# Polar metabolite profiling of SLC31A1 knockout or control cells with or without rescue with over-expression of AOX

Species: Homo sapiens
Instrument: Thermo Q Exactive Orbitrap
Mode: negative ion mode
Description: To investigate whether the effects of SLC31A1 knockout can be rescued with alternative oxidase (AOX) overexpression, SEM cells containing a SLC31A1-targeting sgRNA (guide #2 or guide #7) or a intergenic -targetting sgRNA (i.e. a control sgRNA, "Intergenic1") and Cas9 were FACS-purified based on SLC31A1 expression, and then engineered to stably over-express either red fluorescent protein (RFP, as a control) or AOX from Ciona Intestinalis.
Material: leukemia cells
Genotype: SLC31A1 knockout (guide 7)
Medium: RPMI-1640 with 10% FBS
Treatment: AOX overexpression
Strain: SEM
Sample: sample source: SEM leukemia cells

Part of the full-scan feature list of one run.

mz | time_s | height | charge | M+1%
159.030 | 702 | 7.5e4 | - | -
482.962 | 704 | 1.4e6 | - | -
347.026 | 704 | 2.4e5 | - | -
512.095 | 704 | 1.7e5 | - | -
539.985 | 704 | 7.5e4 | - | -
513.091 | 704 | 6.7e5 | 1 | 18
449.076 | 704 | 2.9e5 | - | -
124.017 | 704 | 2.3e5 | - | -
233.031 | 704 | 1.9e5 | - | -
391.033 | 704 | 1.5e5 | - | -
129.092 | 704 | 8.6e4 | - | -
151.051 | 704 | 8.3e4 | - | -
152.035 | 704 | 7.6e4 | - | -
213.982 | 706 | 8.5e5 | - | -
365.037 | 706 | 3.8e5 | 1 | 17
320.063 | 706 | 3.3e5 | 1 | 15
350.042 | 706 | 1.8e5 | - | -
504.931 | 706 | 1.8e5 | 1 | 30
511.075 | 706 | 1.7e5 | - | -
211.002 | 706 | 1.6e5 | - | -
153.946 | 706 | 1.2e5 | - | -
379.070 | 706 | 1.2e5 | - | -
157.051 | 706 | 1.0e5 | - | -
114.056 | 706 | 8.5e4 | - | -
313.005 | 707 | 7.7e5 | - | -
351.038 | 707 | 6.6e5 | 1 | 11
153.990 | 707 | 3.6e5 | - | -
483.965 | 707 | 1.8e5 | 1 | 37
390.982 | 707 | 1.2e5 | - | -
251.962 | 707 | 1.2e5 | - | -
393.048 | 707 | 1.1e5 | - | -
448.078 | 707 | 8.5e4 | - | -
411.079 | 707 | 7.7e4 | - | -
312.008 | 709 | 1.8e5 | - | -
78.959 | 709 | 1.4e5 | - | -
290.968 | 709 | 1.3e5 | - | -
215.020 | 709 | 1.2e5 | - | -
112.004 | 709 | 7.6e4 | - | -
244.047 | 710 | 5.4e5 | 1 | 8
362.052 | 710 | 1.6e5 | - | -
305.063 | 710 | 1.5e5 | - | -
237.025 | 710 | 1.5e5 | - | -
157.087 | 710 | 1.4e5 | - | -
198.008 | 710 | 1.1e5 | - | -
126.986 | 710 | 9.9e4 | - | -
167.989 | 710 | 9.0e4 | - | -
354.069 | 710 | 8.8e4 | - | -
223.029 | 710 | 7.6e4 | - | -
108.004 | 712 | 1.2e6 | - | -
135.986 | 712 | 5.8e5 | - | -
138.986 | 712 | 2.0e5 | - | -
300.037 | 712 | 1.3e5 | - | -
419.085 | 712 | 1.2e5 | - | -
123.986 | 712 | 1.0e5 | - | -
185.082 | 712 | 9.3e4 | - | -
309.965 | 713 | 8.2e4 | - | -
207.015 | 713 | 1.0e6 | - | -
197.996 | 713 | 1.0e6 | - | -
151.994 | 713 | 7.0e5 | - | -
87.009 | 713 | 6.6e5 | - | -
125.007 | 713 | 5.5e5 | - | -
154.003 | 713 | 5.0e5 | - | -
154.002 | 713 | 4.7e5 | - | -
439.054 | 713 | 4.1e5 | 1 | 15
168.984 | 713 | 2.6e5 | - | -
107.991 | 713 | 2.3e5 | - | -
351.058 | 713 | 2.2e5 | - | -
137.036 | 713 | 2.0e5 | - | -
294.994 | 713 | 1.4e5 | - | -
257.982 | 713 | 1.3e5 | - | -
123.994 | 713 | 1.2e5 | - | -
209.036 | 713 | 8.2e4 | - | -
310.989 | 713 | 7.9e4 | - | -
308.073 | 713 | 7.5e4 | - | -
120.999 | 713 | 7.3e4 | - | -
197.978 | 715 | 1.2e6 | - | -
136.994 | 715 | 9.7e5 | - | -
110.991 | 715 | 6.3e5 | - | -
96.970 | 715 | 6.3e5 | - | -
197.913 | 715 | 4.8e5 | - | -
124.994 | 715 | 4.0e5 | - | -
318.047 | 715 | 2.9e5 | - | -
139.994 | 715 | 2.6e5 | - | -
164.018 | 715 | 1.3e5 | - | -
497.079 | 715 | 1.1e5 | - | -
110.000 | 715 | 1.1e5 | - | -
344.978 | 715 | 9.3e4 | - | -
112.012 | 715 | 9.1e4 | - | -
256.047 | 715 | 8.7e4 | - | -
243.015 | 715 | 8.4e4 | - | -
281.015 | 715 | 7.9e4 | - | -
107.996 | 715 | 7.3e4 | - | -
249.062 | 715 | 7.0e4 | - | -
153.990 | 716 | 6.3e5 | - | -
421.063 | 716 | 5.1e5 | 1 | 20
98.490 | 716 | 2.7e5 | - | -
219.969 | 716 | 2.2e5 | - | -
109.007 | 716 | 1.5e5 | - | -
161.036 | 716 | 1.4e5 | - | -
438.058 | 716 | 1.0e5 | - | -
221.030 | 716 | 8.9e4 | - | -
143.035 | 716 | 8.3e4 | - | -
503.982 | 716 | 7.0e4 | - | -
247.010 | 718 | 6.0e5 | - | -
583.117 | 718 | 1.6e5 | - | -
96.004 | 718 | 1.4e5 | - | -
168.991 | 718 | 1.3e5 | - | -
507.100 | 718 | 1.1e5 | - | -
100.988 | 718 | 1.0e5 | - | -
124.998 | 718 | 8.2e4 | - | -
124.004 | 718 | 7.9e4 | - | -
457.047 | 718 | 7.0e4 | - | -
359.026 | 719 | 5.2e5 | - | -
321.047 | 719 | 4.1e5 | 1 | 14
115.077 | 719 | 1.4e5 | - | -
201.041 | 719 | 1.4e5 | - | -
495.080 | 719 | 1.2e5 | - | -
171.030 | 719 | 1.2e5 | - | -
360.972 | 719 | 1.0e5 | - | -
357.047 | 719 | 1.0e5 | - | -
157.051 | 719 | 7.7e4 | - | -
413.095 | 719 | 7.2e4 | - | -
226.018 | 721 | 2.9e5 | - | -
200.998 | 721 | 1.6e5 | - | -
599.112 | 721 | 1.2e5 | - | -
101.061 | 721 | 1.1e5 | - | -
491.105 | 721 | 1.0e5 | - | -
539.126 | 721 | 9.4e4 | - | -
297.083 | 721 | 9.2e4 | - | -
477.101 | 721 | 8.0e4 | - | -
185.119 | 721 | 7.3e4 | - | -
604.071 | 722 | 1.6e5 | - | -
383.049 | 722 | 9.6e4 | - | -
169.992 | 722 | 1.3e6 | - | -
89.024 | 722 | 1.2e6 | - | -
80.965 | 722 | 9.0e5 | - | -
453.089 | 722 | 8.1e5 | 1 | 20
75.009 | 722 | 6.5e5 | - | -
469.084 | 722 | 2.6e5 | - | -
257.982 | 722 | 1.8e5 | - | -
274.057 | 722 | 1.8e5 | - | -
185.009 | 722 | 1.8e5 | - | -
154.048 | 722 | 1.7e5 | - | -
112.999 | 722 | 1.2e5 | - | -
458.903 | 722 | 1.1e5 | - | -
229.036 | 722 | 8.3e4 | - | -
481.978 | 724 | 4.6e5 | 1 | 18
212.003 | 724 | 3.2e5 | - | -
449.094 | 724 | 1.3e5 | - | -
382.063 | 724 | 1.3e5 | - | -
251.470 | 724 | 9.7e4 | - | -
171.988 | 724 | 8.3e4 | - | -
263.041 | 727 | 2.8e5 | - | -
189.021 | 727 | 1.1e5 | - | -
170.995 | 727 | 8.6e4 | - | -
114.056 | 727 | 8.6e4 | - | -
289.057 | 727 | 7.3e4 | - | -
175.033 | 727 | 7.3e4 | - | -
173.009 | 729 | 1.5e6 | - | -
257.982 | 729 | 2.0e5 | - | -
369.000 | 729 | 1.8e5 | 1 | 6
287.041 | 729 | 1.8e5 | - | -
198.061 | 729 | 1.2e5 | - | -
146.025 | 729 | 1.1e5 | - | -
385.063 | 729 | 1.1e5 | - | -
150.002 | 729 | 8.5e4 | - | -
485.023 | 729 | 7.9e4 | 1 | 19
304.079 | 729 | 7.1e4 | - | -
165.067 | 729 | 7.1e4 | - | -
481.085 | 729 | 7.0e4 | 1 | 41
461.058 | 730 | 8.6e5 | - | -
259.046 | 730 | 6.3e5 | - | -
78.959 | 730 | 9.6e4 | - | -
462.061 | 732 | 1.7e5 | - | -
247.046 | 732 | 1.4e5 | - | -
174.013 | 732 | 1.1e5 | - | -
363.057 | 732 | 1.1e5 | - | -
339.058 | 733 | 9.7e5 | - | -
267.072 | 733 | 2.6e5 | 1 | 12
559.099 | 733 | 1.2e5 | - | -
421.044 | 733 | 3.8e5 | 1 | 16
257.031 | 733 | 3.7e5 | 1 | 10
237.026 | 733 | 2.2e5 | - | -
420.048 | 733 | 1.2e5 | - | -
219.051 | 733 | 9.9e4 | - | -
535.094 | 733 | 8.7e4 | - | -
185.987 | 733 | 8.3e4 | - | -
288.036 | 733 | 8.2e4 | - | -
363.038 | 735 | 1.5e6 | 1 | 12
116.983 | 735 | 6.2e5 | - | -
291.036 | 735 | 3.0e5 | - | -
71.014 | 735 | 1.6e5 | - | -
340.061 | 735 | 1.2e5 | - | -
441.069 | 735 | 7.7e4 | - | -
118.030 | 735 | 7.6e4 | - | -
249.062 | 735 | 7.5e4 | - | -
367.071 | 735 | 7.5e4 | - | -
260.050 | 735 | 7.0e4 | - | -
389.074 | 736 | 8.4e4 | - | -
362.042 | 736 | 3.4e5 | - | -
251.041 | 736 | 1.0e5 | - | -
307.031 | 738 | 5.6e5 | 1 | 11
378.049 | 738 | 3.3e5 | 1 | 24
449.058 | 738 | 2.2e5 | 1 | 19
565.105 | 738 | 1.4e5 | 1 | 26
78.959 | 738 | 7.5e4 | - | -
84.009 | 738 | 7.0e4 | - | -
355.053 | 739 | 7.0e4 | - | -
197.997 | 739 | 1.2e5 | - | -
377.053 | 739 | 8.3e4 | - | -
185.112 | 739 | 7.6e4 | - | -
395.969 | 741 | 6.7e5 | - | -
257.982 | 741 | 4.4e5 | - | -
396.961 | 741 | 3.5e5 | 1 | 13
141.020 | 741 | 2.2e5 | - | -
241.036 | 741 | 8.4e4 | - | -
198.005 | 742 | 6.2e5 | - | -
431.048 | 742 | 1.9e5 | - | -
134.994 | 742 | 7.5e4 | - | -
86.025 | 742 | 7.4e4 | - | -
341.016 | 744 | 8.4e4 | 1 | 12
383.048 | 744 | 3.0e5 | - | -
391.053 | 744 | 1.5e5 | - | -
403.053 | 744 | 1.4e5 | - | -
153.991 | 744 | 1.1e5 | - | -
317.052 | 744 | 9.9e4 | - | -
154.996 | 744 | 7.0e4 | - | -
249.026 | 745 | 1.9e5 | - | -
87.009 | 745 | 5.8e5 | - | -
312.037 | 745 | 3.6e5 | 1 | 19
371.027 | 745 | 2.0e5 | 1 | 18
487.096 | 745 | 9.4e4 | - | -
257.982 | 748 | 2.3e5 | 1 | 18
261.025 | 749 | 5.1e5 | - | -
509.079 | 749 | 8.8e4 | - | -
175.017 | 749 | 7.6e4 | - | -
216.015 | 750 | 6.4e5 | - | -
189.041 | 750 | 1.3e5 | - | -
427.054 | 751 | 4.4e5 | 1 | 13
172.026 | 752 | 2.5e5 | - | -
229.977 | 752 | 1.3e5 | - | -
382.063 | 752 | 1.0e5 | - | -
153.991 | 752 | 8.9e4 | - | -
426.058 | 753 | 1.1e5 | - | -
129.019 | 753 | 1.5e6 | - | -
387.058 | 753 | 2.4e5 | - | -
309.047 | 756 | 1.6e5 | - | -
538.085 | 756 | 1.0e5 | - | -
361.042 | 756 | 5.2e5 | - | -
381.032 | 756 | 2.1e5 | 1 | 11
353.037 | 757 | 3.4e5 | 1 | 14
567.124 | 758 | 8.7e4 | 1 | 37
154.004 | 758 | 8.3e4 | - | -
515.090 | 759 | 3.5e5 | 1 | 20
231.051 | 759 | 1.5e5 | - | -
495.081 | 759 | 1.1e5 | - | -
369.009 | 761 | 1.1e5 | - | -
579.029 | 761 | 1.2e5 | 1 | 23
505.063 | 761 | 8.2e4 | 1 | 25
198.017 | 761 | 7.6e4 | - | -
477.069 | 762 | 1.1e5 | - | -
187.966 | 762 | 3.5e5 | - | -
143.976 | 762 | 1.8e5 | - | -
285.026 | 762 | 1.7e5 | - | -
153.020 | 762 | 7.0e4 | - | -
303.036 | 764 | 3.5e5 | - | -
345.059 | 764 | 1.9e5 | - | -
521.984 | 764 | 1.4e5 | - | -
159.894 | 764 | 9.1e4 | - | -
166.999 | 764 | 8.6e4 | - | -
347.048 | 765 | 7.7e4 | - | -
231.015 | 767 | 8.7e5 | - | -
159.030 | 767 | 7.4e5 | 1 | 7
99.009 | 767 | 6.1e5 | - | -
405.069 | 767 | 1.7e5 | - | -
160.893 | 767 | 8.4e4 | - | -
187.025 | 769 | 3.4e5 | - | -
518.091 | 770 | 2.0e5 | 1 | 28
169.015 | 770 | 7.4e5 | 1 | 7
245.031 | 770 | 3.4e5 | - | -
397.044 | 770 | 1.0e5 | 1 | 12
581.101 | 770 | 7.8e4 | - | -
232.018 | 770 | 7.0e4 | - | -
493.064 | 771 | 1.3e5 | - | -
536.105 | 771 | 7.2e4 | - | -
379.033 | 772 | 2.3e5 | - | -
215.998 | 772 | 8.5e4 | - | -
156.895 | 772 | 7.8e4 | - | -
537.103 | 773 | 2.8e5 | - | -
297.047 | 773 | 1.1e5 | - | -
157.014 | 773 | 2.8e5 | - | -
477.090 | 773 | 1.2e5 | 1 | 22
139.004 | 773 | 1.1e5 | - | -
219.015 | 775 | 2.5e5 | - | -
162.894 | 775 | 1.1e5 | - | -
391.033 | 775 | 7.3e4 | - | -
101.024 | 776 | 8.4e5 | 1 | 4
349.042 | 776 | 2.9e5 | - | -
73.030 | 776 | 1.8e5 | - | -
210.986 | 776 | 1.4e5 | - | -
379.016 | 776 | 1.3e5 | - | -
339.047 | 776 | 1.2e5 | - | -
306.986 | 777 | 5.8e5 | 1 | 13
257.982 | 777 | 4.8e5 | 1 | 15
584.978 | 777 | 7.7e4 | - | -
124.988 | 778 | 1.1e5 | - | -
235.010 | 781 | 7.5e4 | - | -
307.031 | 782 | 5.8e5 | - | -
591.085 | 782 | 7.0e4 | 1 | 42
659.094 | 784 | 1.7e5 | 1 | 26
370.956 | 784 | 1.3e5 | - | -
292.978 | 785 | 1.3e5 | - | -
140.983 | 786 | 1.9e5 | - | -
293.052 | 786 | 1.5e5 | - | -
317.016 | 786 | 8.3e4 | - | -
365.037 | 787 | 1.8e5 | 1 | 16
367.053 | 788 | 3.0e5 | - | -
72.993 | 789 | 1.2e5 | - | -
343.031 | 789 | 1.1e5 | - | -
114.020 | 789 | 9.5e4 | - | -
387.058 | 792 | 2.0e5 | - | -
419.048 | 794 | 4.8e5 | 1 | 19
373.042 | 794 | 2.4e5 | - | -
319.031 | 796 | 5.6e5 | 1 | 10
345.059 | 796 | 1.8e5 | 1 | 14
265.020 | 796 | 1.3e5 | - | -
487.073 | 799 | 9.4e4 | 1 | 23
216.052 | 799 | 2.0e5 | - | -
467.069 | 799 | 1.0e5 | 1 | 22
663.117 | 799 | 8.1e4 | 1 | 35
424.037 | 799 | 7.4e4 | - | -
289.021 | 801 | 4.0e5 | - | -
635.094 | 801 | 9.5e4 | 1 | 40
240.052 | 801 | 5.7e5 | 1 | 10
159.528 | 801 | 2.0e5 | - | -
364.027 | 801 | 9.2e4 | - | -
284.042 | 801 | 7.1e4 | - | -
342.045 | 802 | 4.5e5 | - | -
437.058 | 802 | 2.1e5 | 1 | 20
355.052 | 802 | 1.3e5 | - | -
479.069 | 803 | 2.6e5 | - | -
533.079 | 803 | 1.4e5 | 1 | 29
146.046 | 803 | 1.0e5 | - | -
381.031 | 803 | 8.2e4 | - | -
172.062 | 803 | 7.9e4 | - | -
286.021 | 804 | 7.6e4 | - | -
276.045 | 806 | 2.0e5 | - | -
197.010 | 807 | 2.9e5 | - | -
213.982 | 807 | 2.6e5 | - | -
227.020 | 807 | 2.0e5 | 1 | 13
433.063 | 808 | 2.0e5 | - | -
273.026 | 811 | 2.0e5 | 1 | 14
331.031 | 813 | 3.8e5 | 1 | 15
435.079 | 813 | 2.7e5 | - | -
153.113 | 816 | 7.1e4 | - | -
259.010 | 818 | 2.3e5 | - | -
129.020 | 820 | 1.1e6 | - | -
393.032 | 820 | 1.5e5 | 1 | 16
445.063 | 820 | 1.3e5 | 1 | 22
370.042 | 820 | 8.2e4 | - | -
285.026 | 821 | 2.2e5 | 1 | 13
257.982 | 823 | 7.0e4 | - | -
395.048 | 827 | 7.9e4 | 1 | 22
271.010 | 827 | 2.2e5 | 1 | 9
336.058 | 827 | 8.7e4 | 1 | 11
415.052 | 829 | 7.5e4 | - | -
359.063 | 832 | 9.8e4 | 1 | 25
463.074 | 832 | 7.8e4 | - | -
541.068 | 834 | 1.8e5 | 1 | 24
275.041 | 835 | 1.0e6 | 1 | 11
169.015 | 837 | 2.2e5 | - | -
135.945 | 840 | 1.4e5 | - | -
170.010 | 840 | 8.9e4 | - | -
91.022 | 844 | 4.8e5 | - | -
195.087 | 844 | 2.4e5 | - | -
178.060 | 844 | 1.1e5 | - | -
214.000 | 846 | 2.7e5 | 1 | 8
254.982 | 846 | 1.9e5 | - | -
183.113 | 847 | 8.0e5 | - | -
131.083 | 847 | 6.0e5 | 1 | 5
116.929 | 847 | 3.3e5 | - | -
138.094 | 847 | 1.5e5 | - | -
235.079 | 849 | 7.4e4 | - | -
205.095 | 852 | 8.3e4 | - | -
194.906 | 855 | 2.8e5 | - | -
272.883 | 860 | 7.1e4 | - | -
507.064 | 868 | 1.2e5 | 1 | 32
373.042 | 869 | 1.1e5 | 1 | 16
301.021 | 872 | 8.1e4 | - | -
313.020 | 872 | 7.5e4 | - | -
254.982 | 874 | 1.0e5 | - | -
213.982 | 880 | 3.3e5 | - | -
413.959 | 880 | 9.9e4 | - | -
168.984 | 883 | 7.1e4 | - | -
129.020 | 885 | 8.5e5 | - | -
444.948 | 886 | 1.3e5 | 1 | 20
275.041 | 886 | 2.3e5 | 1 | 10
138.002 | 886 | 8.6e4 | - | -
127.004 | 891 | 5.1e5 | - | -
258.921 | 891 | 1.8e5 | - | -
